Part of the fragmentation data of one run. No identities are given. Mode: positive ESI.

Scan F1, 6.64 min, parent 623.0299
540.0057 999
623.0357 980
475.9874 623
441.2416 327
331.9548 284
621.2953 280
414.9526 274
510.2573 271
283.0210 259
135.0318 250
477.9963 243
558.0159 240
415.9730 234
560.0195 231
291.9438 228
176.9974 225
393.9713 213
125.0994 210
267.9441 204
373.9651 200
515.3574 200
310.0197 194

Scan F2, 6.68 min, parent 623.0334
623.0298 999
540.0024 653
477.9925 266
449.1971 179
621.4113 163
245.1358 161
371.9650 157
476.0421 153
457.9872 151
168.0059 146
393.9687 146
558.0054 142
413.9748 140
290.8850 128
365.0505 128
382.2911 128
430.2215 120
437.2195 120
461.2052 118
565.0667 114
226.9763 112
335.1240 112

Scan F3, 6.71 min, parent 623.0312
623.0305 999
540.0107 558
621.4257 503
477.9857 317
476.9992 235
289.9455 230
492.2352 230
558.0063 219
602.3202 212
475.9879 209
347.0959 206
393.9829 196
541.0006 196
478.9961 191
86.0416 181
126.0549 178
523.2347 173
498.2543 168
371.9842 163
313.2164 160
349.9497 160
120.9632 155

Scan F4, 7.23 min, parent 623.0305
623.0327 999
540.0068 798
477.9861 323
455.9891 275
558.0196 264
353.9525 257
331.9520 221
475.9915 221
333.9481 219
560.8594 196
393.9705 186
560.1582 186
224.9783 173
264.2622 173
336.9484 173
248.9987 170
434.9843 170
602.0126 168
592.8055 165
501.3560 163
351.9689 158
167.0205 155

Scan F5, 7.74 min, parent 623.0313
623.0361 999
540.0067 747
477.9865 541
393.9737 286
456.0114 284
475.9984 226
321.2423 214
415.9612 214
373.2540 202
619.4314 197
292.9566 195
232.1413 187
438.7818 168
558.0129 161
329.9655 159
458.9792 159
252.2705 154
620.4394 151
481.6968 149
269.0793 144
312.9523 144
541.0440 144

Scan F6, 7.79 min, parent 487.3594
487.3588 999
121.1030 130
291.1797 120
294.3156 114
193.1232 106
146.0969 102
362.9263 101
171.0989 94
244.2027 85
137.1326 82
324.3278 82
328.8145 78
344.2148 78
253.0223 73
423.0481 69
223.1559 68
484.4271 64
384.2910 62
284.2643 61
411.2380 61
317.2146 57
479.3261 55

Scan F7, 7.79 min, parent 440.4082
340.3177 999
283.2587 712
341.3268 520
102.0926 506
240.9890 459
184.0742 438
183.1154 410
301.2964 397
129.0294 383
181.1249 363
163.1104 356
284.2622 356
285.2807 349
340.3953 342
341.2906 329
313.2682 301
355.1035 301
140.0648 287
199.1475 274
440.4088 274
300.2862 267
344.3936 253

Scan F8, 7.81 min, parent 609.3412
609.3390 999
467.3682 120
213.0869 118
469.3880 115
111.1173 98
449.3840 95
227.1799 93
442.8887 93
291.2207 90
123.0424 86
200.0547 86
109.1106 84
233.1510 82
471.3910 82
80.9436 81
269.2685 81
155.0084 79
300.0626 78
348.1780 78
468.3532 73
571.8534 73
186.0755 72

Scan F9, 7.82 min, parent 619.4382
619.4401 999
539.9987 453
395.9638 270
455.9963 267
477.9933 262
393.9754 259
269.9344 256
184.0705 250
473.9581 231
371.9763 205
73.8983 197
536.2277 191
267.0063 186
475.9911 183
351.2597 177
319.2219 175
333.9532 175
195.9236 172
223.1412 166
437.8663 166
457.9918 166
262.2399 163

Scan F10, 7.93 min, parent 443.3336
443.3342 999
340.3222 172
98.9854 166
320.3345 133
440.2404 126
184.0825 115
86.0950 110
283.2666 104
262.1305 102
305.2950 102
328.7968 102
341.3498 102
214.1008 99
300.2796 97
398.3486 95
271.9827 88
284.2712 88
163.1080 86
257.9473 82
264.2622 82
441.2838 82
138.9146 75

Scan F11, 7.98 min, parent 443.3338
443.3361 999
105.1318 162
180.1365 154
232.0475 141
293.2290 139
441.2796 130
209.1214 128
192.1302 117
314.0787 117
98.9894 115
182.9488 115
149.0115 113
184.0717 109
414.3279 109
376.3019 100
424.3210 98
284.1439 96
423.1916 96
266.0753 94
189.0539 92
208.9864 92
423.1262 90

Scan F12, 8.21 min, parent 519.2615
519.2619 999
260.1292 152
186.9116 139
251.0470 137
502.2419 137
233.0235 129
325.1303 114
364.1718 112
503.2270 112
174.0104 108
363.1552 106
420.2237 106
364.3480 98
180.1018 94
265.2712 94
307.1053 94
517.3716 94
265.2097 92
425.3369 90
191.1477 85
460.2704 85
167.0718 83

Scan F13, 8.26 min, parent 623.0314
623.0291 999
540.0060 760
477.9922 419
558.0183 354
290.9325 233
370.9534 223
331.9547 213
475.9906 213
455.9662 210
291.2207 206
602.0517 206
125.0104 203
441.7934 200
459.9850 200
520.2619 197
289.9414 190
466.3679 190
248.9193 187
87.0438 183
414.9835 183
291.9607 177
329.0528 177

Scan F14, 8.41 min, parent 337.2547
224.1271 999
337.2521 169
225.1311 124
195.0879 103
150.0932 93
152.1054 85
109.0691 63
237.1503 58
165.0865 55
219.2035 54
226.1354 53
95.0520 52
136.1057 51
139.1677 50
182.1189 50
109.0982 48
194.0827 47
155.1000 46
226.2101 46
155.0554 45
196.0935 45
136.0709 43

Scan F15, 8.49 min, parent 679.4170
679.4158 999
551.3302 275
353.2689 242
677.4093 201
608.3954 166
268.1229 149
417.1815 131
149.0358 123
256.0609 121
302.2083 121
607.3866 111
184.0736 108
243.8180 102
282.2823 102
433.1994 99
495.2671 99
363.1653 97
419.2669 97
518.6160 97
117.0878 96
379.2422 96
324.2920 94

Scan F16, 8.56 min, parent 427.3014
425.2883 999
427.3051 554
184.1797 135
124.1186 118
243.9671 118
95.0889 113
175.1110 113
100.0444 108
110.1034 100
159.0188 97
135.0850 95
149.0553 89
114.0470 87
250.1378 86
422.6563 84
366.1948 78
425.4481 77
368.3281 73
167.0489 71
213.0493 62
334.1642 62
374.1305 57

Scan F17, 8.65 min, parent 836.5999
184.0735 999
185.0752 383
836.6042 228
138.1214 205
679.4580 165
409.1325 163
617.5084 158
740.5659 153
299.0647 144
419.2950 139
276.0034 137
318.7814 137
691.6317 135
647.5983 132
578.5513 130
146.9849 125
666.5068 123
341.2982 121
656.5728 121
337.2413 118
204.0784 116
834.5114 116

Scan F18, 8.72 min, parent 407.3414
407.3408 999
182.0894 186
185.0781 152
184.0731 145
264.2644 118
167.1413 111
108.0770 90
96.0820 78
405.3540 76
163.0039 75
175.0899 69
393.3930 69
180.1045 62
130.9150 61
124.9993 60
265.2666 60
72.0305 58
295.1383 57
368.3775 55
314.2126 51
182.9864 50
264.9768 49

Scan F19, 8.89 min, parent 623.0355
540.0079 999
184.0712 620
623.0278 593
558.0203 366
283.2668 276
455.9901 276
393.9714 271
621.4094 265
77.9932 260
185.0737 241
477.9843 238
282.2769 211
264.2696 203
199.0917 184
296.9581 184
125.9925 179
204.9760 179
249.1829 176
308.1535 176
600.2877 173
280.1573 168
415.4092 165

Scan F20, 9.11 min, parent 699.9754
184.0733 999
563.5023 304
699.9756 148
117.0920 88
175.1338 87
186.1239 82
605.5812 78
133.0846 75
605.5507 75
603.3984 74
244.1642 73
291.2172 70
464.2366 68
388.3154 67
487.3105 64
606.5373 64
697.4312 64
242.2807 63
329.2546 61
358.3438 61
564.5119 60
684.5613 60

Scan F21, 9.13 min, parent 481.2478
481.2473 999
93.0720 126
129.0633 117
159.0863 117
160.0857 117
191.1532 113
326.1885 111
218.9180 109
221.0437 103
478.3215 100
405.2097 94
84.0416 92
204.0046 92
294.9709 92
479.5308 92
190.1157 90
225.0784 90
426.1958 90
465.3036 90
326.2777 88
461.9266 88
347.1400 87

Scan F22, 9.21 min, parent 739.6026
381.2979 999
184.0730 529
603.5288 394
164.0091 356
558.4792 324
601.5182 274
599.4939 248
382.2986 225
698.4771 209
600.5005 205
186.0729 182
385.2401 166
227.1320 164
591.4901 162
185.0764 160
382.9653 153
406.3275 146
577.5236 146
682.4868 140
306.2697 135
551.5025 135
683.4772 135

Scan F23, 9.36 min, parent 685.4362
685.4386 999
553.3290 180
99.0863 139
124.9949 127
431.3725 117
117.0918 115
391.8017 113
80.9489 111
184.0701 109
205.1106 109
428.3515 109
233.1692 108
365.2061 108
539.4824 108
396.3080 106
169.9827 104
264.8571 102
376.1554 102
197.1246 97
281.1161 97
283.1529 97
549.5014 95

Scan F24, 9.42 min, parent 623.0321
540.0045 999
264.2661 559
455.9912 402
558.0206 392
623.0331 392
265.2700 378
475.9896 243
333.9442 240
621.1746 227
389.6838 210
559.0272 197
102.0626 192
411.3230 189
224.2353 173
540.0864 170
541.0073 167
184.0714 165
248.9224 159
353.9496 159
194.0777 157
414.9837 154
620.3782 154

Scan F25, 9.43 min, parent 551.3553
264.2709 999
411.3842 647
551.3559 476
549.3372 257
265.2704 254
167.0710 250
278.2887 197
198.1224 194
185.0801 187
114.0555 180
491.3287 171
304.0981 160
277.9523 150
373.3004 150
298.3487 143
121.0616 139
160.0431 136
255.1679 136
417.2263 134
439.2335 134
252.2739 132
281.1063 132

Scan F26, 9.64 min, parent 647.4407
264.2681 999
644.5903 490
644.4163 375
632.6290 368
265.2704 227
282.2814 227
631.6156 199
645.5419 197
223.0952 190
645.4210 187
614.6125 185
108.0867 171
365.1948 169
555.3228 155
149.1280 146
549.5434 141
195.1175 136
438.3947 136
621.2637 136
283.1244 134
404.9738 132
409.2132 132

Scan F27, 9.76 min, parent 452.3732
413.2654 999
301.1406 536
210.1142 361
414.2698 275
302.1487 242
164.1066 220
150.0909 142
136.1115 138
412.9819 136
137.0976 110
240.2678 109
189.0130 106
212.1103 106
192.0973 99
85.0249 98
125.0594 96
301.0657 96
415.2715 92
136.1293 89
138.1005 89
413.1810 89
155.1026 80

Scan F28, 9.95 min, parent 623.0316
623.0286 999
540.0068 822
264.2653 385
477.9922 366
282.2800 355
475.9904 351
558.0079 323
415.9672 274
455.9843 249
125.9943 227
541.0029 219
541.4739 153
527.8414 149
177.1395 147
287.9123 147
494.0783 147
575.2283 147
621.3178 147
204.9767 142
265.2718 142
620.6441 142
310.3127 140

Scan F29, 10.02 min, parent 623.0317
264.2676 999
623.0337 805
540.0070 741
477.9929 539
282.2813 283
265.2695 277
283.2794 259
393.9717 237
558.0167 224
208.9633 221
250.2507 221
619.5941 213
274.1407 210
413.9728 197
254.9200 183
262.2527 183
352.9530 183
435.9880 183
604.5843 178
287.9394 175
184.9627 170
204.1182 167

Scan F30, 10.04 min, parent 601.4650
601.4631 999
599.5458 174
109.1023 144
133.0857 124
123.1239 122
206.1054 122
585.3370 118
598.4622 116
248.2485 114
85.0982 110
295.2099 110
322.2728 110
389.1777 106
377.3592 102
514.5406 98
483.4916 96
555.3930 96
586.6017 96
89.0602 94
599.6444 94
585.8854 92
146.9103 90

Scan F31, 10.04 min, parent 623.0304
264.2689 999
540.0060 717
623.0385 536
477.9932 234
475.9901 211
265.2704 186
282.2814 151
415.9702 148
413.9610 142
351.9584 141
211.2020 127
184.0754 118
373.9648 116
207.1340 114
455.9956 114
184.9627 113
145.0992 109
249.9301 107
327.1839 107
289.9973 106
330.0125 106
353.9496 106

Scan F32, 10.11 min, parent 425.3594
425.3584 999
135.1196 132
242.2870 121
177.1714 120
152.1141 109
214.9918 102
177.0999 98
354.7218 98
139.0692 89
263.1292 87
252.8803 82
367.4166 75
353.1997 73
381.3161 64
259.2388 50
297.2217 45

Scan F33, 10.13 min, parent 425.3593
425.3589 999
289.0504 63
107.0894 60
239.1505 53
264.2719 51
318.2780 50
167.1439 45
267.1168 43
376.1324 43
83.0840 42
210.1461 42
278.2174 37
133.1007 36
324.1743 34
388.3039 34
164.9844 33
381.1919 33
381.2502 33
400.3390 33
423.2040 31
282.3148 30
298.8896 29

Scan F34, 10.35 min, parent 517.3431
307.1088 999
363.1729 858
251.0445 417
364.1766 235
419.2375 180
515.3555 113
420.2365 111
309.1073 100
308.1109 91
470.3468 71
264.2749 61
330.8760 60
347.2955 60
226.1413 57
255.1739 55
477.2984 54
176.0168 53
253.0463 53
292.0590 52
502.5313 50
313.9799 49
475.3026 49

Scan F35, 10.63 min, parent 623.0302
264.2685 999
540.0067 838
623.0314 589
252.2681 513
282.2814 402
265.2719 348
558.0200 337
283.2798 329
353.9208 318
311.9507 291
415.9071 283
86.0452 253
621.3599 249
583.6161 245
139.1090 241
362.3093 241
605.5681 241
158.9834 237
263.8647 237
604.6145 233
313.1949 226
469.2308 226

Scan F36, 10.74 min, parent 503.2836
503.2805 999
457.2733 517
99.0824 237
399.2489 234
241.1003 177
323.0942 168
325.6684 168
110.1013 151
145.0945 148
185.8858 134
107.9634 131
123.1152 131
259.1716 128
458.2770 128
500.4708 128
143.0877 126
158.9736 123
500.5063 123
403.1957 120
367.3290 117
501.3699 114
346.2668 111

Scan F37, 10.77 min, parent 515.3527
515.3527 999
512.4882 226
257.2656 173
283.2600 148
371.4246 148
318.7932 138
195.0953 130
336.7990 127
496.3613 125
242.8412 123
499.5284 123
226.9463 117
345.1727 107
457.4093 105
501.0134 105
380.8155 100
411.2747 96
177.1132 94
381.8016 94
343.8187 92
459.4267 92
208.1252 88

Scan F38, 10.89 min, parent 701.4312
701.4294 999
184.0747 975
264.2682 620
282.2813 351
563.4998 299
520.5021 263
564.5074 223
521.5032 184
698.4653 146
383.2795 133
421.2807 130
87.0437 125
157.1195 121
445.3192 116
553.3956 116
341.1962 114
265.2730 112
325.2816 112
658.3583 109
329.2444 107
356.0706 107
291.2144 104

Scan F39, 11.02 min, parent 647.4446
264.2700 999
647.4384 311
265.2685 245
282.2827 222
211.0578 166
262.2475 151
587.4366 145
252.2641 138
286.1406 138
229.0673 120
162.9939 113
631.6133 104
264.3303 103
167.1722 98
152.0504 95
177.1609 93
387.2330 91
245.1136 90
109.1024 88
287.1408 88
268.1413 87
164.0106 85

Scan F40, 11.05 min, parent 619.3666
619.3701 999
616.5662 562
264.2676 492
282.2824 358
455.9792 309
617.3879 230
573.3714 224
93.0722 213
96.0411 198
156.0275 198
317.8102 198
540.0138 195
558.0152 184
250.9181 181
347.3072 181
553.3746 172
337.2747 166
338.3416 166
340.1906 166
331.9513 163
338.2797 163
434.5040 163

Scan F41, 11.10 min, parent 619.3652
619.3618 999
540.0140 968
264.2686 860
455.9956 479
616.5792 427
287.9424 412
574.3652 381
148.0326 360
340.2850 355
391.3920 340
617.4574 340
291.9433 319
262.2567 314
107.0851 304
138.9120 304
80.9452 299
318.0614 299
465.5175 299
265.2732 293
413.9835 288
559.4989 288
282.2823 273

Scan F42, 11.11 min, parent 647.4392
264.2663 999
647.4381 459
213.0741 362
265.2711 189
262.2556 188
538.3500 184
282.3154 131
210.8783 130
156.8276 128
537.3352 123
167.0691 120
113.0596 117
589.4440 115
602.3824 114
123.0753 111
594.4320 106
195.0617 101
171.1117 99
589.5664 98
105.0685 96
185.0842 95
188.1036 93

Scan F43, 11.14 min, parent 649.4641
264.2697 999
649.4626 763
282.2759 525
647.4440 515
213.0719 449
265.2695 423
535.3272 234
589.4406 221
630.6108 151
283.2847 135
632.6344 134
475.1315 128
647.5347 125
646.6378 121
590.4615 119
537.3406 116
252.2691 108
196.0822 105
268.3038 105
281.2661 100
187.1400 98
538.3363 95

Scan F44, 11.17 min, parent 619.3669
619.3663 999
264.2682 459
540.0055 377
337.2672 237
262.2562 216
617.5831 213
616.5934 206
224.9772 203
490.2906 191
455.9778 179
476.0030 179
602.1007 179
167.9957 176
242.2871 176
573.4758 176
245.2261 173
331.3249 167
449.2874 164
460.2026 164
206.8825 161
338.3523 161
475.2878 161

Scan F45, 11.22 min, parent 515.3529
515.3516 999
307.7975 253
256.2612 218
280.8662 203
153.9288 200
507.7724 197
513.5387 197
462.4995 182
272.2713 179
343.8591 176
176.0697 173
470.3428 173
103.0389 170
181.0822 167
304.9825 167
381.8000 161
218.9181 158
336.8021 158
354.8192 149
344.9917 143
433.9692 143
343.8149 140

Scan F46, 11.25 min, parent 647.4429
264.2671 999
647.4447 664
262.2506 281
265.2670 249
282.2804 219
252.2664 172
211.0557 165
475.2977 157
537.3468 152
263.2484 146
135.1172 133
263.8390 133
588.5526 131
350.2656 125
593.3622 125
159.0186 120
240.2737 120
206.8909 116
556.4523 112
645.5782 110
474.3130 109
632.6245 107

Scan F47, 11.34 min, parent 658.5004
658.5018 999
656.4857 758
544.3640 231
213.1859 148
81.0689 146
337.2822 146
171.8359 132
137.0119 130
158.9612 130
264.2735 130
123.1175 126
131.0312 120
302.0981 118
189.1744 116
225.0875 116
549.3504 116
546.3728 114
583.4207 114
655.4837 114
283.2804 112
320.1010 112
416.2365 112

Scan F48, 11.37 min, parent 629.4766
629.4749 999
317.2074 275
373.2358 219
96.0840 168
82.9464 149
197.0718 147
339.1831 147
271.1183 144
581.2570 142
627.3514 137
226.9525 133
364.3296 133
386.1957 133
262.1759 128
123.0425 126
189.1689 126
209.0843 126
313.2764 121
627.5380 119
626.4026 114
351.2676 112
512.4107 112

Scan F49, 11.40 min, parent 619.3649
619.3666 999
264.2708 778
604.6106 341
116.9932 246
353.9625 243
182.9409 239
282.8388 239
354.2917 215
152.1068 211
263.2584 211
380.3427 204
563.4474 204
127.0771 200
595.4224 200
363.3095 197
495.9985 193
213.0116 186
332.9915 186
391.2160 186
617.4580 186
393.9888 176
400.9598 176

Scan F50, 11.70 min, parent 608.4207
608.4219 999
250.2554 132
132.1051 128
283.2703 107
105.0708 102
419.0028 94
558.5041 89
310.3069 86
588.5356 86
87.0439 84
268.3010 84
381.2932 81
594.4094 80
605.4888 75
208.8832 70
475.2826 70
569.0956 67
251.2584 65
314.1179 65
262.2628 63
549.9216 63
371.3407 62

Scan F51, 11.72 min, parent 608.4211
608.4211 999
87.0439 51
183.1356 35
327.3282 32
268.3010 31
204.1129 30
264.2639 30
606.4691 28
236.2423 27
579.9830 26
606.6038 26
136.9653 25
306.2722 25
309.2710 25
241.9718 24
175.1269 23
283.2603 23
321.3568 23
133.0848 22
587.1572 22
590.6304 22
345.4132 22

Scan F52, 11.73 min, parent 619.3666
619.3611 999
264.2699 462
282.2828 406
87.0421 261
558.0467 261
149.1306 236
394.8575 226
187.1484 215
616.5911 208
393.9535 205
617.4468 205
117.0922 194
175.0796 194
287.1208 194
617.3856 194
251.9584 191
202.8793 187
283.2569 187
338.3380 187
206.9627 184
304.3064 184
228.1310 176

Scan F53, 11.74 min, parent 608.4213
608.4215 999
264.2724 45
571.0421 31
282.2744 30
422.7550 30
443.3290 29
533.6680 29
268.2816 28
95.0852 27
299.0586 27
132.9863 26
269.2985 26
585.9396 26
215.1701 26
441.1595 26
125.0996 25
139.0742 24
605.5550 24
532.9473 24
359.3425 23
369.7950 23
372.3529 23

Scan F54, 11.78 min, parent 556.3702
264.2678 999
265.2726 338
282.2814 280
253.2682 227
254.2449 204
252.2673 173
518.4916 152
248.2489 138
147.1154 128
168.1685 128
553.8771 124
293.1613 105
216.9171 103
266.2798 103
449.7683 103
201.9828 101
282.8189 99
283.2807 99
87.0440 97
288.3212 95
515.0059 93
269.2918 89

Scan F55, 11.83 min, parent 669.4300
282.1772 999
264.8152 928
117.0943 858
220.1819 858
399.2143 830
87.0458 802
447.4229 802
282.2774 774
559.9705 774
636.5231 732
545.5297 703
264.2630 689
667.5067 675
543.3173 647
630.6239 647
311.2950 633
377.2669 633
383.3336 633
473.3961 633
603.9607 633
252.8678 619
281.2497 619

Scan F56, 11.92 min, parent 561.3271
561.3259 999
559.3835 574
515.3196 440
310.3125 391
559.5198 347
264.2678 235
185.0793 167
213.0437 155
132.0206 150
226.9467 142
297.2839 138
399.4292 138
324.9948 131
447.3560 131
322.3055 127
458.9332 127
554.8508 127
236.1355 125
163.1082 123
529.8589 121
446.9651 119
457.3831 119

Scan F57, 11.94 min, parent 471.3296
471.3312 999
288.1724 92
229.8032 82
324.3317 82
230.2524 80
468.2673 80
240.1013 78
469.3476 74
409.2575 72
168.1967 66
227.1950 66
205.0396 60
372.9048 60
383.2089 56
176.0724 52
291.1936 52
469.3859 50

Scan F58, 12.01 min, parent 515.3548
515.3558 999
256.2576 351
469.3223 348
353.2376 198
340.3595 169
125.9704 163
210.0859 153
221.1151 153
409.7770 153
283.2585 150
180.1181 147
228.2001 147
473.5349 144
249.0734 140
315.1688 140
298.8832 124
499.0494 121
512.5042 121
513.4599 121
326.8250 118
392.2668 118
243.0646 115

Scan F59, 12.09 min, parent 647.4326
264.2686 999
647.4300 523
282.2772 260
645.4792 214
265.2702 206
181.0900 154
215.1431 150
86.1060 146
255.1534 139
301.1651 135
313.1841 135
475.4040 133
577.4978 133
505.3647 131
589.4796 131
630.6325 129
150.1174 126
338.3407 126
279.2624 124
204.9993 122
253.1866 122
280.2642 120

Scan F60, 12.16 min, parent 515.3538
515.3571 999
256.2619 304
512.5394 209
181.1139 181
469.3120 169
131.0421 148
411.2629 144
107.9694 134
143.0184 131
471.2863 119
90.9732 117
355.8038 117
224.8663 115
275.2736 113
480.4184 113
141.0002 111
370.9296 111
411.1245 108
444.2651 108
257.2767 102
187.1342 100
512.4899 98

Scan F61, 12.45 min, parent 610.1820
355.0705 999
239.0915 365
285.0090 312
299.0623 302
418.9966 289
268.9777 248
356.0750 246
240.0934 228
415.0287 209
281.0489 195
400.9770 181
286.0177 174
373.0840 174
357.0717 170
374.0913 164
358.0662 156
223.0773 137
360.3292 137
265.0250 135
416.0445 133
254.2822 129
282.2768 119

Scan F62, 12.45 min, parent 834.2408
355.0679 999
356.0672 641
299.0605 485
415.0346 461
221.0815 353
429.0899 345
282.0520 277
281.0546 261
430.0911 239
300.0607 235
240.0929 228
417.0412 220
503.1048 217
239.0947 206
355.1067 195
341.0096 189
357.0722 189
285.1127 180
358.0708 169
359.0231 162
244.2958 160
504.1146 156

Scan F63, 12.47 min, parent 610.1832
355.0693 999
285.0081 698
299.0619 468
239.0949 442
356.0697 422
415.0287 262
221.0890 249
300.0584 230
281.0510 192
225.0463 174
340.0359 165
282.0601 152
264.2703 148
418.9950 140
358.0594 134
286.0114 127
357.0702 124
149.0462 121
167.0521 121
610.1881 121
344.9714 119
268.0055 117

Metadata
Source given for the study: Homo sapiens
Instrument: maXis
Preparation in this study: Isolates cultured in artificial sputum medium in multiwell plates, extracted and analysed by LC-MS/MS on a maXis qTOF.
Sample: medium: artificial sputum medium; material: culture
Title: CF Strains ASM Media
Accession: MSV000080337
